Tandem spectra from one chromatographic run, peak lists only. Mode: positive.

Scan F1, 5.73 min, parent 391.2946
105.075	23
107.090	18
119.091	17
121.106	26
133.106	38
145.106	31
147.121	37
157.105	22
159.121	55
161.136	41
173.136	20
199.153	22
201.167	23
213.168	20
215.182	33
309.260	26
327.271	29
337.255	32
353.251	22
355.266	100
356.269	23
373.277	24

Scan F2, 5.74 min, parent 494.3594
85.034	42
123.049	72
124.052	5
137.064	4
144.106	12
149.065	4
149.099	5
163.079	5
305.250	19
306.253	4
333.245	100
334.250	26
435.277	22
436.278	8

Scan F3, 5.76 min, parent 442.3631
81.075	4
85.034	100
86.037	5
95.091	7
97.107	5
109.107	6
121.105	5
123.120	5
133.106	6
135.121	5
144.106	22
147.121	5
149.101	9
149.136	4
263.239	6

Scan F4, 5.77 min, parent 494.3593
85.034	44
123.048	85
124.051	7
137.064	5
144.106	15
149.063	4
149.100	4
163.079	5
165.094	4
305.251	20
306.254	5
333.245	100
334.248	26
435.275	24
436.280	6

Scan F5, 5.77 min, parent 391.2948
105.074	17
119.090	16
121.104	13
131.091	20
133.105	30
135.122	20
145.106	28
147.121	24
159.122	47
161.137	24
173.138	21
199.152	23
201.170	14
213.168	22
215.184	20
327.271	14
337.256	25
355.265	100
356.268	26
373.274	25
376.262	83
377.265	16

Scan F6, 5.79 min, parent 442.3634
81.075	5
85.034	100
86.036	5
95.091	7
107.091	5
109.106	6
133.105	5
135.121	4
144.106	19
147.120	6
149.100	7
263.238	5

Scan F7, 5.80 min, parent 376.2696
125.076	7
126.058	7
161.136	4
191.122	4
208.147	17
209.132	54
210.134	6
218.132	21
219.119	8
274.195	6
275.180	24
276.182	7
292.205	94
293.191	53
294.192	8
302.189	100
303.192	15
357.280	6
358.251	11

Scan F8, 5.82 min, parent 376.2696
107.091	6
125.076	7
126.059	7
133.106	6
147.121	5
149.136	6
161.137	8
208.148	15
209.132	56
210.134	8
218.132	23
219.117	6
274.194	5
275.179	30
276.183	6
292.205	100
293.191	55
294.192	9
302.189	96
303.192	17
357.281	13
358.252	11

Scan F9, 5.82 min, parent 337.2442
83.091	13
95.091	10
105.073	11
119.091	11
146.108	12
149.101	13
282.033	28
283.066	73
335.188	10
335.220	100

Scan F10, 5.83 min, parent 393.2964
209.132	4
292.204	9
293.189	6
302.189	11
355.264	4
376.262	100
377.265	23

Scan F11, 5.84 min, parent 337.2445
95.090	10
105.073	9
121.107	12
136.058	8
159.121	8
161.138	15
165.021	11
283.061	19
335.223	100

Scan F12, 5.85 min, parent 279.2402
81.074	21
93.075	30
95.090	45
105.074	33
107.090	34
109.105	22
119.089	20
121.108	20
130.052	22
133.105	35
135.121	38
147.120	38
161.136	22
170.083	37
177.090	28
184.098	21
197.108	23
215.126	28
217.077	21
225.136	100
257.107	19
271.124	31

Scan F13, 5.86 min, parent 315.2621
81.075	100
83.091	18
93.075	47
95.091	92
105.076	29
107.092	37
109.105	92
119.090	26
121.105	49
123.121	22
131.089	31
133.105	47
135.122	38
145.106	32
147.122	53
149.137	28
159.120	25
161.139	25
173.137	24
261.225	28
279.235	20
299.238	19

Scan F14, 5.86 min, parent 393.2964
145.106	6
159.121	5
209.134	5
292.205	9
293.193	6
302.188	10
309.262	6
337.255	5
355.266	12
376.262	100
377.265	23

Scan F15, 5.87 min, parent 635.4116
131.074	4
563.378	100
564.383	31
565.381	5

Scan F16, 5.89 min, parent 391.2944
107.090	10
133.106	9
145.105	51
147.120	15
149.137	22
159.121	13
161.137	11
185.135	7
199.151	22
201.168	16
213.167	16
215.182	22
227.183	10
245.157	10
309.260	100
310.264	26
319.246	9
337.256	25
355.265	59
356.269	16
373.277	8
376.262	36

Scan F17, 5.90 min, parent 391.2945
107.090	9
121.106	8
133.105	10
145.105	58
147.121	17
149.137	24
159.121	13
161.136	13
185.136	9
199.152	23
201.167	16
213.167	19
215.183	21
227.183	10
245.156	9
309.261	100
310.264	25
319.245	10
337.255	23
355.266	57
356.269	16
376.262	23

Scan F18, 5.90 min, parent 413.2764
93.074	22
95.090	25
107.089	37
109.106	50
121.107	33
133.105	51
135.121	33
145.106	40
147.120	71
149.136	21
159.121	40
161.137	34
173.137	24
175.151	23
189.168	22
215.185	28
241.197	23
355.265	37
357.282	100
392.752	25
401.757	36
411.225	41

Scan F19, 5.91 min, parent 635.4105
563.378	100
564.382	30
565.386	5

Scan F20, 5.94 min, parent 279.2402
81.075	26
93.074	17
95.090	28
105.075	23
107.090	45
109.106	30
119.089	23
121.104	32
135.120	21
145.108	18
147.121	32
161.139	20
169.073	17
206.120	18
211.146	20
215.124	18
220.151	100
224.128	43
225.134	36
229.157	97
233.131	27
238.162	59

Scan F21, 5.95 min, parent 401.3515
95.091	39
107.090	30
109.106	41
121.106	50
127.116	36
133.106	40
135.122	68
145.104	29
147.121	70
149.136	49
159.121	31
161.136	69
163.152	37
175.152	38
189.167	32
201.167	38
203.182	34
215.182	50
365.322	40
383.333	100
398.245	30
399.247	63

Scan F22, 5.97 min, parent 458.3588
85.034	99
107.091	50
109.106	25
121.106	55
123.121	36
133.106	25
135.122	47
144.106	36
145.105	38
147.121	52
149.099	100
149.135	33
151.080	35
159.121	39
161.137	48
187.154	27
189.097	24
189.132	24
315.254	78
353.267	38
414.272	75
456.337	56

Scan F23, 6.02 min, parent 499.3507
121.106	9
133.106	7
145.103	10
165.096	15
176.110	6
188.075	9
188.147	6
289.207	6
335.193	21
353.197	10
355.265	8
367.219	39
368.224	25
377.197	15
385.225	13
386.223	8
409.346	6
413.266	7
433.294	6
481.330	8
496.325	8
497.325	100

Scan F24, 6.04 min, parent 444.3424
85.034	100
95.090	14
107.090	14
109.106	17
121.106	11
133.104	19
135.121	21
144.105	22
145.106	13
149.100	20
149.136	15
151.079	52
159.121	17
191.110	53
205.199	37
215.183	12
223.209	28
269.211	17
287.225	67
325.240	30
353.235	17
441.348	13

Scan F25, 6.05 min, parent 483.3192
95.090	18
107.089	20
126.026	31
133.106	18
135.120	17
149.101	100
159.121	22
175.116	18
189.132	47
203.057	21
206.106	23
209.117	43
255.215	18
333.242	100
409.347	21
428.211	26
435.248	20
445.298	24
460.211	24
465.295	24
478.217	21
481.295	56

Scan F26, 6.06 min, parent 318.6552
105.075	12
107.090	15
119.090	12
121.105	8
133.107	9
145.104	15
159.122	15
192.038	8
202.023	13
204.002	7
210.046	17
220.030	16
228.057	15
238.041	27
246.012	14
254.039	19
256.052	35
264.022	41
265.023	10
282.032	100
283.037	11
300.041	21

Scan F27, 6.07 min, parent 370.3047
85.033	100
93.075	8
95.091	17
107.089	9
119.089	8
121.103	14
133.104	8
135.122	19
144.105	13
145.107	10
147.119	7
149.136	9
159.120	10
161.136	7
199.152	7
209.193	7
213.167	10
254.204	6
268.266	9
311.225	25
355.265	18
368.254	9

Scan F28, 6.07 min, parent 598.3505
146.064	12
162.059	100
163.062	11
190.054	49
191.056	6
208.064	80
209.067	7
297.126	5
311.138	5
337.255	7
355.266	57
356.270	18
462.268	4

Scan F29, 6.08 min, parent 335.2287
123.086	6
151.048	4
151.080	100
152.086	5
191.109	9
333.208	5

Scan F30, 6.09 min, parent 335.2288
123.083	4
151.080	100
152.084	10
191.109	15

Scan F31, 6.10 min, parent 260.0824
175.049	4
200.075	6
203.044	22
216.051	18
217.058	4
228.050	6
230.029	10
245.054	100
246.057	11
260.078	7

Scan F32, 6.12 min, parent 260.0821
175.048	5
200.074	8
203.044	22
204.047	4
212.073	5
216.051	18
228.051	5
230.030	11
245.053	100
246.056	10

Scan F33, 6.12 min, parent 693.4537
131.075	7
621.419	100
622.423	33
623.422	7

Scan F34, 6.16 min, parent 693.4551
131.075	7
621.420	100
622.422	36
623.431	6

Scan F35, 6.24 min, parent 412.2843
95.092	9
107.090	8
109.105	11
121.105	8
133.104	9
135.121	14
147.121	12
149.137	15
161.136	17
163.151	11
175.153	10
195.143	10
215.183	17
221.155	9
235.172	7
243.216	9
247.173	14
261.186	11
275.205	9
357.281	100
358.284	25
395.225	8

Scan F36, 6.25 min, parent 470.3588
81.076	7
85.034	100
93.075	8
95.090	11
107.090	10
109.106	8
119.088	6
121.105	31
133.105	11
135.121	30
144.106	28
147.120	16
149.136	15
151.115	6
159.122	7
161.137	12
165.131	9
259.209	14
277.218	70
278.222	14
361.240	19
379.250	20

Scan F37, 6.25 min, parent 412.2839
95.091	9
107.090	10
109.105	9
119.089	10
121.105	12
135.121	15
147.120	21
149.136	17
159.120	9
161.135	19
163.151	11
175.151	14
195.141	14
201.165	9
215.182	16
221.157	16
243.213	9
247.172	16
261.186	11
275.204	14
357.281	100
358.284	30

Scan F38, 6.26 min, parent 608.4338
165.095	4
357.280	100
358.284	28
359.288	4
431.248	16
447.241	8
449.258	42
450.261	12
467.268	21
468.271	5

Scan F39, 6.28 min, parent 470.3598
81.075	9
85.033	100
107.090	13
109.106	12
119.090	10
121.106	24
133.105	12
135.121	31
144.106	25
145.107	10
147.122	14
149.136	17
151.117	10
161.136	15
165.133	9
241.199	9
259.206	14
277.219	69
278.222	13
361.240	15
379.251	19
449.255	10

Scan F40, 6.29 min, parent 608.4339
165.094	12
221.157	4
275.204	4
339.270	4
357.281	100
358.284	30
413.240	4
431.248	18
432.252	5
447.241	6
449.258	44
450.263	13
467.270	20
468.274	5

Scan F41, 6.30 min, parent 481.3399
109.105	5
149.100	13
151.077	4
161.138	5
184.078	23
189.130	5
191.110	5
306.281	100
307.285	33
308.285	4
313.216	11
341.213	8
397.274	35
398.273	9
432.249	5
437.266	18
438.268	6
450.261	10
467.268	4

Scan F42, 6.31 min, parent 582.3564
146.064	100
147.067	12
174.059	67
175.061	8
192.069	99
193.072	10
245.155	5
355.266	75
356.269	20

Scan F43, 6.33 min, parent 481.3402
123.121	5
147.120	4
149.100	17
161.138	5
184.076	23
189.131	8
306.281	100
307.286	34
308.290	4
313.215	6
315.234	5
337.282	6
397.273	34
398.273	12
414.242	6
431.246	5
432.252	6
437.267	12
438.264	6
450.259	11
468.272	7
479.275	9

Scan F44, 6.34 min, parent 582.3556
146.064	100
147.067	9
174.059	63
175.061	7
192.069	90
193.072	11
245.157	5
355.265	76
356.269	20
357.276	4

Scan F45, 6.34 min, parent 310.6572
105.074	9
119.091	7
123.048	79
124.051	8
131.090	8
137.064	8
147.119	8
159.121	9
186.027	12
199.150	8
202.019	14
204.036	9
220.032	24
222.047	17
230.014	18
238.042	34
240.058	23
248.028	41
249.031	7
266.037	100
267.039	7
284.046	13

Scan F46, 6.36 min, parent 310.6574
91.059	7
119.091	8
123.048	61
133.105	5
145.103	6
147.122	8
159.120	8
186.025	10
199.152	9
202.021	12
204.037	11
220.031	31
222.046	13
230.015	19
238.042	34
239.184	9
240.057	18
248.027	42
249.028	7
266.037	100
267.037	6
284.048	12

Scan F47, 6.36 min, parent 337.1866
81.076	45
107.090	52
135.122	39
146.066	48
147.121	56
149.100	87
149.137	41
320.298	47
321.259	56
335.222	100

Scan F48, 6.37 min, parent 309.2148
81.075	12
107.091	11
119.092	10
123.049	87
124.051	9
143.089	10
147.120	15
159.124	10
184.011	13
186.026	9
202.022	28
204.038	18
213.167	11
220.032	30
222.047	29
230.015	20
238.042	47
240.058	25
248.026	61
266.036	100
267.040	10
284.047	15

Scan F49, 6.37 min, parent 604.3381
165.098	6
214.051	100
215.054	16
355.263	6
413.267	39
414.273	13

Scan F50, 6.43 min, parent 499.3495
121.106	7
195.008	5
317.248	4
333.242	19
457.225	6
461.293	17
461.797	9
479.314	8
496.311	12
497.312	100
497.808	36

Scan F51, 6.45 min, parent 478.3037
86.099	7
95.090	7
104.112	43
107.090	8
121.105	7
123.121	7
125.005	21
135.120	12
149.099	25
149.136	8
159.121	8
184.078	64
189.130	13
306.281	62
307.286	17
337.276	100
338.279	31
411.327	8
449.261	13
475.293	37
475.792	21
476.296	8

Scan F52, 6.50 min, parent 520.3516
86.101	4
104.112	23
125.004	7
184.077	100
185.080	6

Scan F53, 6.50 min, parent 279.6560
79.059	12
81.075	12
86.101	15
104.112	52
112.997	16
118.925	9
125.004	36
131.007	26
136.936	36
149.025	28
154.946	21
162.951	17
172.955	14
180.960	32
184.077	100
190.966	11
198.971	27
210.974	7
216.982	37
228.980	13
240.102	14
258.040	9

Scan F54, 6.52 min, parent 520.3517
86.102	5
104.112	26
125.004	8
184.077	100
185.081	6

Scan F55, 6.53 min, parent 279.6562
86.102	27
95.091	13
104.111	67
105.074	14
107.090	15
112.996	37
118.927	13
121.106	16
125.004	36
131.007	31
136.935	30
149.024	37
154.947	19
162.951	23
172.954	27
180.962	22
184.077	100
190.966	21
198.970	32
210.970	17
216.981	30
228.979	23

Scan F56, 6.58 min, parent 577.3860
97.069	13
109.069	16
141.022	60
147.121	4
149.100	5
159.033	12
161.136	5
203.146	9
217.161	6
231.177	5
253.200	7
257.193	29
258.198	5
271.207	17
299.238	5
327.272	5
365.322	14
366.325	4
383.333	100
384.336	31
401.343	28
402.347	12

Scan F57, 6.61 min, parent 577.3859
97.070	15
109.069	17
141.022	51
147.121	6
149.099	6
159.033	13
159.121	5
161.136	5
203.148	9
217.162	5
231.176	5
253.198	9
257.193	31
258.197	6
271.208	17
299.239	5
365.322	13
366.327	5
383.332	100
384.337	33
401.343	30
402.346	9

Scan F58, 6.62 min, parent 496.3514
125.004	6
184.077	100
185.081	5

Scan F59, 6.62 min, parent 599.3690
109.107	7
141.021	6
199.025	38
217.035	53
337.258	8
383.336	10
405.317	16
406.324	6
423.325	100
424.327	38
425.326	7
441.335	58
442.341	21
462.270	9
463.271	8
465.337	14
581.351	6
596.333	6
596.839	49
597.339	37
597.402	7
597.838	14

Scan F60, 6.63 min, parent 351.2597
95.091	9
98.980	21
107.090	6
116.992	9
121.033	11
123.048	10
147.121	10
163.152	7
179.039	9
190.986	12
197.049	6
209.003	6
233.001	6
311.190	6
325.206	14
329.185	10
333.183	7
337.242	6
343.221	6
345.171	7
347.187	12
349.238	100

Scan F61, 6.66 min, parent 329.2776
67.062	17
79.061	21
81.075	46
93.075	25
95.090	100
97.069	17
107.089	41
109.105	58
119.090	23
121.105	43
123.122	33
131.090	23
133.107	27
135.121	41
145.105	36
147.122	22
149.137	17
155.110	18
161.137	23
173.119	17
261.224	34
279.234	32

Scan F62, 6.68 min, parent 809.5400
131.074	51
132.078	17
351.254	20
483.310	50
737.504	100
738.507	46

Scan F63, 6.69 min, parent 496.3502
104.111	22
125.004	8
184.077	100
185.080	7
478.331	5

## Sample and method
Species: Mus musculus
MS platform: impact
Study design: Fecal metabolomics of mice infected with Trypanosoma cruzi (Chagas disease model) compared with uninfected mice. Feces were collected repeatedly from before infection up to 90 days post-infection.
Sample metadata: method: LC-MS C18 positive ESI, maXis Impact; latitude and longitude as deposited: 32.84 N, 117.26 W; health: healthy; treatment: uninfected control; time: day 64 post-infection; material: feces; extract: 50% methanol; infection phase: post
MassIVE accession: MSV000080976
